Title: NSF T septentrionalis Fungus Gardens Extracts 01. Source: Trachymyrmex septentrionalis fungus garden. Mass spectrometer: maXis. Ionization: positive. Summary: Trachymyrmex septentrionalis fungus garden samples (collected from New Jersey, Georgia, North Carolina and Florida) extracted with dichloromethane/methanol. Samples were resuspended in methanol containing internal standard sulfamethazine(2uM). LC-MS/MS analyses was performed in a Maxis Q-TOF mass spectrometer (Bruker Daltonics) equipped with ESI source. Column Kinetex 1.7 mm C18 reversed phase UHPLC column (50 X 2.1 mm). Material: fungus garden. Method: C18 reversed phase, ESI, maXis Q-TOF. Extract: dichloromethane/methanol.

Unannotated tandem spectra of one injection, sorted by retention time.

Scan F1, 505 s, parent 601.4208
336.217	42
389.262	42
390.190	50
390.269	40
409.266	54
505.334	55
521.399	100
543.378	76
544.378	39
599.427	56

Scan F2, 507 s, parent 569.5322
295.193	7
313.207	10
313.290	12
317.251	8
331.214	21
331.299	9
333.250	4
551.516	5
553.513	4
569.532	100

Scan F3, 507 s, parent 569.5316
281.138	11
296.196	5
313.204	13
314.303	4
317.248	16
331.219	15
332.220	8
510.287	4
567.403	7
569.534	100

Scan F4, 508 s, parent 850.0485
235.127	5
788.462	6
807.894	5
808.002	100
809.007	18
846.491	5
847.459	5
847.542	7
847.622	7
848.482	7

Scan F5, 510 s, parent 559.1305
190.169	15
201.993	16
271.003	16
286.013	17
299.059	25
339.046	18
357.065	32
358.071	32
522.316	16
559.131	100

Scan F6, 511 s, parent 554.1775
223.059	28
225.044	58
226.041	21
227.027	21
266.998	21
281.047	22
285.010	48
299.059	100
355.071	97
356.069	34

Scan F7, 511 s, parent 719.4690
353.198	40
501.243	47
559.364	42
577.521	44
589.334	45
613.385	41
658.431	47
659.438	38
663.408	33
717.465	100

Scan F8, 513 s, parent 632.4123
319.222	16
327.230	19
335.218	20
460.263	10
520.293	14
521.297	13
572.396	39
629.432	32
630.438	29
632.412	100

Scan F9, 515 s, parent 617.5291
279.159	24
286.005	16
337.185	16
354.193	38
355.195	35
447.266	20
596.551	39
597.557	100
615.442	21
617.533	89

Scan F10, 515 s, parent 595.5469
236.149	7
281.140	7
286.142	8
304.152	8
343.267	7
533.257	9
577.538	18
592.353	8
593.272	15
595.547	100

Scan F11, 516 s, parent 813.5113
184.074	6
245.229	3
312.198	2
334.249	2
467.558	2
519.293	7
520.303	4
535.282	3
536.293	3
813.512	100

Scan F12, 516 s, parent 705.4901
463.266	39
575.354	100
576.352	27
577.362	19
603.393	24
617.412	18
687.493	31
703.458	30
703.502	18
705.490	63

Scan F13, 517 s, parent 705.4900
219.134	21
267.117	18
391.243	19
463.274	32
575.357	100
576.360	31
617.409	17
645.408	18
689.491	18
703.463	28

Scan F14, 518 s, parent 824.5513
231.135	26
241.192	16
289.185	16
333.245	31
335.260	100
336.256	26
496.295	17
611.472	25
661.401	25
766.548	33

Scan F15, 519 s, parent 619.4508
184.077	28
227.173	15
237.122	17
310.315	20
319.186	15
393.175	21
478.712	20
502.345	17
562.384	16
617.417	100

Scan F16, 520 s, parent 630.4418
308.151	71
319.230	45
331.222	32
389.251	43
447.300	78
460.271	46
499.286	30
505.340	100
545.356	32
627.426	34

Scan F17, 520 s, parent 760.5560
272.258	70
273.221	64
278.249	45
290.245	40
291.226	54
292.242	49
292.259	44
308.256	100
436.342	46
528.482	36

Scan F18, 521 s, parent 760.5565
257.224	37
272.258	100
273.223	39
275.237	39
278.246	34
290.247	41
291.250	33
292.263	40
308.257	44
562.482	34

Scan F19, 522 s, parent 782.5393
201.040	61
312.116	29
313.127	33
320.255	55
390.298	40
404.314	50
554.330	45
582.366	23
612.372	29
782.539	100

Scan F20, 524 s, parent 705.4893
335.220	8
391.240	13
463.265	14
533.342	8
575.355	100
576.356	36
577.359	8
687.483	12
703.464	9
705.488	15

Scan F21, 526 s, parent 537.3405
191.113	19
213.078	15
236.124	15
247.167	13
253.080	14
341.207	13
425.217	15
430.308	14
535.325	18
537.341	100

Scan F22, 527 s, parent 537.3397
193.054	17
195.067	16
213.081	73
277.134	15
293.174	24
425.221	45
477.313	34
535.326	46
535.397	14
537.339	100

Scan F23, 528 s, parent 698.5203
189.170	40
239.182	57
243.209	44
245.223	55
261.216	50
263.238	42
277.217	53
320.151	43
335.258	100
343.093	86

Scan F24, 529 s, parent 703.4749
211.056	30
223.130	29
445.254	33
463.262	55
486.303	34
527.303	54
575.353	42
597.381	52
615.387	100
703.475	31

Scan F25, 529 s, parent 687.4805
275.196	11
319.223	11
335.221	13
431.270	11
447.269	26
558.375	16
587.387	13
599.390	71
685.498	11
687.484	100

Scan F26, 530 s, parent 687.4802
319.224	17
375.241	13
447.273	25
503.352	11
557.382	21
599.394	60
600.396	38
669.477	11
685.466	19
687.477	100

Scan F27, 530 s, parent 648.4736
195.101	37
209.084	26
279.232	21
334.214	26
531.352	25
568.431	25
629.470	25
645.434	52
646.235	21
646.425	100

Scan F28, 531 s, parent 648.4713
237.106	16
309.207	28
336.226	15
521.300	19
545.365	19
568.411	17
627.454	27
645.427	24
645.482	30
646.418	100

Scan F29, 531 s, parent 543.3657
201.117	16
219.176	17
246.118	16
269.077	17
271.079	14
330.072	24
359.265	16
471.356	16
505.216	15
543.368	100

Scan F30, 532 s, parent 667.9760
240.103	47
389.261	68
429.274	50
448.297	79
505.343	59
621.414	78
665.286	100
665.428	69
666.299	71
666.440	90

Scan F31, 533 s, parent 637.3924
193.084	9
211.097	100
212.102	20
271.117	13
292.154	26
424.267	11
577.376	15
634.477	9
635.487	19
637.389	61

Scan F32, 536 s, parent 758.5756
184.074	100
274.251	25
275.236	22
280.261	13
286.275	67
287.275	13
292.260	36
560.499	34
561.506	16
578.512	15

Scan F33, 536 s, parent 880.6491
262.252	25
263.255	7
378.327	5
451.319	100
452.320	34
453.329	5
469.330	10
516.470	7
517.482	8
534.488	5

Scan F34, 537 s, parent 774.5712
273.223	50
275.240	100
276.236	59
278.243	42
286.273	96
290.247	99
291.249	54
292.259	59
308.256	64
576.494	40

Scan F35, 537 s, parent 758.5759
184.072	100
274.255	44
275.242	41
278.112	19
280.263	26
286.275	29
287.283	53
292.265	59
542.494	21
560.500	28

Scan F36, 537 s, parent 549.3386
183.065	22
185.081	40
266.073	18
376.184	17
379.207	26
437.212	77
439.230	25
490.317	19
491.334	22
549.338	100

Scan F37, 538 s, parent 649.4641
223.090	78
237.110	100
284.148	19
309.210	23
335.218	44
590.402	41
591.385	18
620.310	18
647.440	31
647.494	21

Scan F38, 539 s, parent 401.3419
195.115	18
198.129	18
229.160	19
235.170	17
285.254	22
303.279	26
365.317	35
366.325	17
383.329	73
401.339	100

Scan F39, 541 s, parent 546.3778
205.044	8
377.193	11
432.237	22
434.249	16
435.256	13
437.215	9
489.314	9
490.319	13
544.359	25
546.375	100

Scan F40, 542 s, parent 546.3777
183.063	5
191.069	4
388.244	10
432.237	6
434.254	28
435.267	5
437.208	6
489.325	8
544.361	13
546.376	100

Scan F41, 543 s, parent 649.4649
195.098	21
223.094	25
225.112	22
237.109	100
335.223	26
337.230	18
456.296	16
568.421	35
590.401	49
591.396	20

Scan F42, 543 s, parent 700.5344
229.142	23
243.211	21
261.223	30
335.259	79
337.271	89
338.278	37
531.400	36
597.487	31
615.500	100
616.501	22

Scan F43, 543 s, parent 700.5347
245.227	23
261.219	39
263.237	25
335.257	96
337.273	100
339.289	25
489.359	20
597.491	22
615.494	86
616.500	32

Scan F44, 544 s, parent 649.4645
193.120	29
223.096	39
225.112	31
237.110	100
291.197	28
335.220	72
337.241	28
568.418	29
590.398	36
591.399	39

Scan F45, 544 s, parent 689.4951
227.131	33
447.290	34
505.345	38
559.361	28
561.374	24
587.391	43
601.409	33
686.476	27
687.470	46
689.494	100

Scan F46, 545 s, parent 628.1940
223.065	42
225.046	19
248.129	24
266.137	24
285.010	59
299.062	85
341.020	22
355.070	100
356.071	32
359.030	28

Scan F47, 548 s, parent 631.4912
207.096	51
221.122	77
333.195	51
334.128	58
337.271	77
338.269	52
360.033	73
517.391	100
613.491	52
629.453	63

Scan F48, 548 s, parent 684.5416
243.207	48
259.206	45
261.213	67
265.142	44
335.257	100
337.270	83
373.104	91
531.427	45
615.496	71
616.506	84

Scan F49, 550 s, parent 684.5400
243.212	52
261.220	38
337.271	61
345.105	97
373.102	100
375.118	58
391.246	38
559.364	40
597.491	50
615.513	44

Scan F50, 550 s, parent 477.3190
171.063	9
189.125	7
189.171	9
192.145	8
253.064	17
255.212	7
365.193	32
419.311	10
475.342	15
477.322	100

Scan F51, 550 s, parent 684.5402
175.146	62
277.221	54
335.253	100
337.271	96
353.264	79
503.416	50
517.391	51
561.377	50
615.495	77
616.507	56

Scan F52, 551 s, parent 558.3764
197.082	49
234.120	14
236.125	24
237.140	14
254.139	17
334.122	26
386.232	11
446.253	69
447.252	21
558.375	100

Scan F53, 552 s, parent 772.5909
184.071	22
257.228	24
274.252	44
275.237	62
280.265	24
292.262	54
300.288	100
310.273	25
556.504	30
574.522	59

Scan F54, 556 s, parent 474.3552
187.112	2
197.081	2
250.110	6
362.231	37
363.230	4
364.246	1
474.354	100

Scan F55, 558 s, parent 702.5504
229.145	18
245.227	20
263.236	27
337.272	100
338.278	22
491.372	35
599.502	53
600.502	17
617.513	71
618.516	27

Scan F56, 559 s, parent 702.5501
229.146	21
245.223	25
337.275	100
338.280	31
491.374	54
505.388	26
599.499	80
600.506	28
617.512	78
618.518	34

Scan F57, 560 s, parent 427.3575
191.177	15
201.113	24
209.136	19
213.119	27
253.202	17
271.200	25
343.263	21
407.384	20
425.453	23
427.361	100

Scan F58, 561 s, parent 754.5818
184.073	80
257.228	100
274.252	84
275.238	57
276.236	36
292.266	55
557.511	40
574.523	35
751.460	34
752.464	66

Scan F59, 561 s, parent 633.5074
205.163	45
229.148	28
261.227	22
263.237	21
317.189	33
337.270	35
365.271	42
491.373	100
615.500	21
631.484	21

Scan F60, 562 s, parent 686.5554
229.141	34
245.229	35
337.271	86
338.275	33
491.371	33
505.395	30
599.501	51
600.504	25
617.509	100
618.521	32
